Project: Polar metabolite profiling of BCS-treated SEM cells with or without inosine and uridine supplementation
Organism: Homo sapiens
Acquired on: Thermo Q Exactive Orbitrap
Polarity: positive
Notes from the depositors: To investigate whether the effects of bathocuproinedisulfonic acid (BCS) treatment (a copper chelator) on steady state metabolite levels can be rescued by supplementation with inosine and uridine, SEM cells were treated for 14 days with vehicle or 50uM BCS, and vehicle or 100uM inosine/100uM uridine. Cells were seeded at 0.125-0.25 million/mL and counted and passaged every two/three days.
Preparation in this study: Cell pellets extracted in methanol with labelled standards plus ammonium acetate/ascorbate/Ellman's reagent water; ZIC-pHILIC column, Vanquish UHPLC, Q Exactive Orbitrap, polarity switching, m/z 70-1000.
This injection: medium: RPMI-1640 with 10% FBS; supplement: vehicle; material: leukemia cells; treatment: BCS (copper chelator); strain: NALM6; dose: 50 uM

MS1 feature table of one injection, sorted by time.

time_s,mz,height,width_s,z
533,321.078,1.9e5,33,-
533,321.045,1.6e5,16,-
533,215.066,1.3e5,17,-
533,512.124,1.3e5,8,-
533,395.995,1.3e5,23,-
533,190.034,9.2e4,10,-
534,298.039,3.1e5,32,-
534,279.071,3.1e5,49,-
534,475.048,2.1e5,14,-
534,216.985,1.6e5,29,-
534,716.155,1.6e5,23,-
534,300.201,1.6e5,36,-
534,281.139,1.4e5,124,-
534,100.039,8.9e4,20,-
535,459.073,7.7e5,25,1
535,762.592,3.0e5,77,-
535,132.102,2.1e5,14,-
535,309.129,1.9e5,7,-
535,321.064,1.2e5,10,-
535,420.319,1.1e5,13,-
535,394.145,9.6e4,17,-
535,366.125,9.5e4,15,-
537,184.141,5.0e5,16,-
537,261.060,3.7e5,32,-
537,336.139,3.5e5,15,-
537,354.336,2.4e5,121,-
537,394.352,1.4e5,89,-
537,735.571,1.4e5,66,-
537,272.980,1.2e5,13,-
538,461.358,8.4e5,306,-
538,339.069,7.2e5,13,-
538,275.135,6.0e5,14,-
538,463.088,4.5e5,20,-
538,585.149,2.3e5,18,-
538,263.002,1.9e5,28,-
538,436.108,1.2e5,32,-
539,365.121,5.9e5,24,-
539,148.067,4.0e5,13,-
539,383.038,2.9e5,9,-
539,126.055,1.7e5,73,-
539,215.016,1.4e5,9,-
539,430.039,1.4e5,12,-
539,379.020,1.3e5,8,-
539,265.111,1.2e5,7,-
539,409.089,9.9e4,8,-
540,205.082,6.8e5,23,-
540,84.055,2.0e5,7,-
540,428.139,2.0e5,17,-
540,331.065,1.8e5,22,-
540,462.111,1.3e5,7,-
540,208.170,1.2e5,165,-
540,733.556,1.2e5,10,-
540,134.081,1.1e5,14,-
540,280.162,1.1e5,6,-
540,428.384,1.1e5,14,-
540,325.043,9.2e4,6,-
541,302.086,5.4e5,17,-
541,178.071,2.7e5,49,-
541,576.410,2.4e5,103,-
541,450.018,2.3e5,22,-
541,238.092,1.9e5,30,-
541,256.175,1.5e5,82,-
541,277.150,1.4e5,14,-
541,267.083,1.3e5,28,-
541,160.097,1.0e5,7,-
541,468.078,9.2e4,7,-
542,297.067,7.5e5,23,1
542,301.052,5.4e5,29,-
542,148.108,1.6e5,27,-
542,174.128,1.2e5,25,-
542,716.103,9.8e4,6,-
544,337.040,5.4e5,14,-
544,114.066,2.0e5,30,-
545,188.176,2.6e5,330,-
545,308.098,1.6e5,44,-
545,295.211,1.5e5,71,-
545,812.612,1.2e5,20,-
545,314.146,1.2e5,20,-
545,188.128,1.0e5,9,-
545,349.117,9.5e4,8,-
546,423.127,3.1e5,18,-
546,227.183,2.5e5,226,-
546,412.389,2.2e5,68,-
546,273.119,1.7e5,15,-
546,491.032,1.3e5,12,-
546,234.025,1.3e5,7,-
546,172.072,1.2e5,25,-
546,602.156,1.1e5,10,-
546,814.686,9.3e4,12,-
547,320.108,4.5e5,17,-
547,460.203,2.3e5,139,-
547,84.056,2.2e5,20,-
547,277.055,1.8e5,20,-
547,243.050,1.8e5,51,-
547,630.069,1.7e5,10,-
547,350.088,1.3e5,13,-
547,309.129,8.1e4,5,-
548,204.087,5.5e5,20,-
548,260.053,4.8e5,15,-
548,335.058,4.5e5,24,-
548,324.058,3.3e5,16,-
548,323.060,1.5e5,25,-
549,374.041,1.6e5,16,-
549,292.102,1.4e5,16,-
549,965.098,1.1e5,6,-
550,320.060,6.2e5,36,-
550,615.153,5.0e5,15,1
550,166.063,2.8e5,10,-
550,173.201,2.5e5,299,-
550,256.094,2.2e5,25,-
550,722.508,1.7e5,157,-
550,274.092,1.2e5,10,-
550,71.939,1.2e5,118,-
550,166.086,1.0e5,13,-
552,664.460,2.1e5,162,-
552,167.068,1.5e5,10,-
552,152.057,1.4e5,7,-
552,207.061,1.3e5,67,-
552,230.175,1.1e5,12,-
553,255.064,6.6e5,12,-
553,336.325,3.3e5,194,-
553,138.055,3.1e5,22,-
553,462.361,2.8e5,83,-
553,72.044,1.9e5,36,-
553,412.089,1.9e5,31,-
553,298.077,1.8e5,17,-
553,680.479,1.8e5,71,-
553,245.194,1.6e5,156,-
553,417.044,1.4e5,25,-
553,364.056,1.3e5,8,-
553,410.129,1.3e5,8,-
553,329.047,1.3e5,18,-
553,159.029,1.3e5,21,-
553,123.092,1.2e5,12,-
553,290.269,1.2e5,39,-
553,514.120,1.2e5,15,-
553,570.457,1.2e5,8,-
553,526.431,1.1e5,105,-
554,325.076,4.7e5,28,-
554,365.105,4.6e5,28,-
554,287.087,3.0e5,17,-
554,283.078,1.8e5,46,-
554,379.027,1.6e5,9,-
554,142.123,1.3e5,31,-
554,144.029,1.3e5,37,-
554,392.118,1.2e5,17,-
554,790.621,1.2e5,17,-
554,182.081,1.2e5,8,-
555,276.118,4.0e5,28,-
555,381.042,3.3e5,23,-
555,245.065,2.5e5,34,-
555,301.066,2.4e5,17,-
555,190.107,1.8e5,146,-
555,188.092,1.6e5,145,-
555,166.128,1.2e5,14,-
555,763.599,1.1e5,10,-
555,347.097,1.0e5,7,-
556,348.070,4.2e5,23,-
556,215.055,3.5e5,14,-
556,173.056,2.5e5,29,-
556,255.008,1.7e5,34,-
556,172.024,1.5e5,42,-
556,218.066,1.5e5,55,-
556,106.086,1.3e5,39,-
556,347.167,1.1e5,6,-
556,414.060,1.0e5,17,-
557,131.034,8.1e5,23,-
557,697.100,7.7e5,12,-
557,128.034,5.6e5,44,-
557,97.028,3.1e5,9,-
557,276.090,2.2e5,18,-
557,424.088,2.1e5,18,-
557,113.023,1.9e5,21,-
557,418.119,1.9e5,15,-
557,433.095,1.6e5,70,-
557,185.092,1.4e5,58,-
557,127.050,1.4e5,93,-
557,256.030,1.1e5,15,-
557,189.051,9.0e4,9,-
559,156.029,6.8e5,25,-
559,233.065,5.1e5,17,-
559,235.092,4.3e5,21,-
559,451.119,3.1e5,16,-
559,398.095,2.6e5,13,-
559,344.156,1.3e5,13,-
559,225.080,1.2e5,41,-
559,197.045,1.1e5,8,-
559,138.091,1.1e5,20,-
560,146.045,5.0e5,28,-
560,257.076,4.2e5,28,-
560,757.087,3.6e5,13,-
560,187.071,3.2e5,20,-
560,215.066,2.5e5,21,-
560,446.094,2.4e5,17,-
560,295.113,2.3e5,10,-
560,219.057,1.6e5,44,-
560,193.159,1.4e5,202,-
560,291.069,1.4e5,40,-
561,232.081,9.0e5,18,-
561,322.076,8.7e5,14,-
